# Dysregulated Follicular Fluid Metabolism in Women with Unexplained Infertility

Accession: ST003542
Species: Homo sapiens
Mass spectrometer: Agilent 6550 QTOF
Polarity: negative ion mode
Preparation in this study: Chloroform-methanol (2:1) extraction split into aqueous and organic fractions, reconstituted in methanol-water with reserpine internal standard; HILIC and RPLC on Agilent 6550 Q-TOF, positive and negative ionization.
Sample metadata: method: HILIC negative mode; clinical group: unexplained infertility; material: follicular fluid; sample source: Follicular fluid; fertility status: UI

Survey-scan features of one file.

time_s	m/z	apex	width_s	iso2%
716	210.9778	8.5e2	12	-
716	188.9942	7.2e2	20	-
716	389.0075	7.0e2	32	-
716	122.0241	5.7e2	34	-
716	429.0198	5.4e2	16	-
717	292.9880	1.2e3	17	-
717	222.9999	1.2e3	31	-
717	208.9841	1.1e3	27	-
717	217.8494	8.6e2	172	-
717	283.2633	8.3e2	22	-
717	127.0024	7.6e2	81	-
717	374.9962	6.5e2	7	-
717	239.0109	6.0e2	10	-
717	297.1492	5.0e2	12	-
717	190.0149	4.8e2	15	-
717	346.0923	4.3e2	16	-
717	237.9920	3.4e2	21	-
717	288.9520	3.1e2	17	-
718	368.9991	1.1e3	37	-
718	431.3165	1.0e3	36	-
718	379.0110	7.1e2	12	-
718	433.0094	5.4e2	16	-
718	405.0065	5.4e2	25	-
718	501.3217	3.7e2	24	-
718	463.3092	3.0e2	11	-
719	121.0259	5.2e2	19	-
719	179.8403	4.8e2	8	-
719	149.0042	4.0e2	12	-
719	201.0160	3.8e2	13	-
719	251.0946	3.7e2	21	-
719	404.1298	3.3e2	13	-
721	318.9981	1.3e3	55	-
721	274.9921	1.3e3	32	-
721	233.0027	1.1e3	35	-
721	278.9921	1.1e3	30	-
721	222.9958	9.7e2	21	-
721	355.0191	7.9e2	12	-
721	381.0189	6.1e2	21	-
721	171.0176	6.1e2	19	-
721	431.0133	5.2e2	12	-
721	435.0231	4.5e2	13	-
721	383.1976	3.4e2	18	-
721	115.0399	3.3e2	30	-
724	264.9916	1.3e3	60	-
724	252.9926	1.2e3	64	-
724	321.0075	1.1e3	28	-
724	288.9995	1.0e3	32	-
724	349.0002	8.5e2	15	-
724	355.0000	8.4e2	19	-
724	371.0085	8.3e2	19	-
724	262.0911	8.1e2	19	-
724	190.0503	7.0e2	26	-
724	237.0923	6.0e2	26	-
724	256.8230	5.6e2	23	-
724	343.0223	4.8e2	11	-
724	537.3303	3.3e2	15	-
725	202.9938	1.3e3	208	-
725	298.9953	1.3e3	34	-
725	530.3013	1.2e3	33	38
725	252.0877	7.2e2	22	-
725	176.0433	7.0e2	75	-
725	156.9923	5.7e2	21	-
725	516.2922	4.1e2	11	-
725	451.3051	3.5e2	16	-
725	217.0923	3.0e2	17	-
726	296.9969	1.2e3	23	-
726	234.9891	1.2e3	38	-
726	238.9929	8.9e2	45	-
726	448.0576	7.7e2	19	-
726	393.0063	5.9e2	11	-
726	459.0136	5.1e2	24	-
726	295.1922	4.7e2	33	-
726	179.0308	3.9e2	14	-
726	310.0019	3.8e2	25	-
726	261.8124	3.8e2	26	-
726	231.9297	3.6e2	18	-
728	310.9970	1.1e3	20	-
728	272.9930	1.0e3	14	-
728	130.0657	8.5e2	25	-
728	260.9903	8.3e2	6	-
728	356.9961	8.2e2	13	-
728	399.0095	7.6e2	12	-
728	542.3370	7.0e2	32	-
728	421.0106	7.0e2	110	-
728	411.0057	6.2e2	28	-
728	222.8413	5.1e2	66	-
728	451.0035	3.8e2	23	-
728	159.0268	3.7e2	12	-
728	453.0095	3.6e2	5	-
729	172.9930	1.4e3	40	-
729	182.9891	1.3e3	12	-
729	176.9981	1.1e3	38	-
729	317.0067	9.0e2	13	-
729	129.0181	7.8e2	78	-
729	215.0325	7.6e2	16	-
729	353.0028	7.5e2	10	-
729	415.0056	6.2e2	24	-
729	435.0833	3.1e2	6	-
730	339.0057	1.3e3	8	-
730	161.0060	9.2e2	11	-
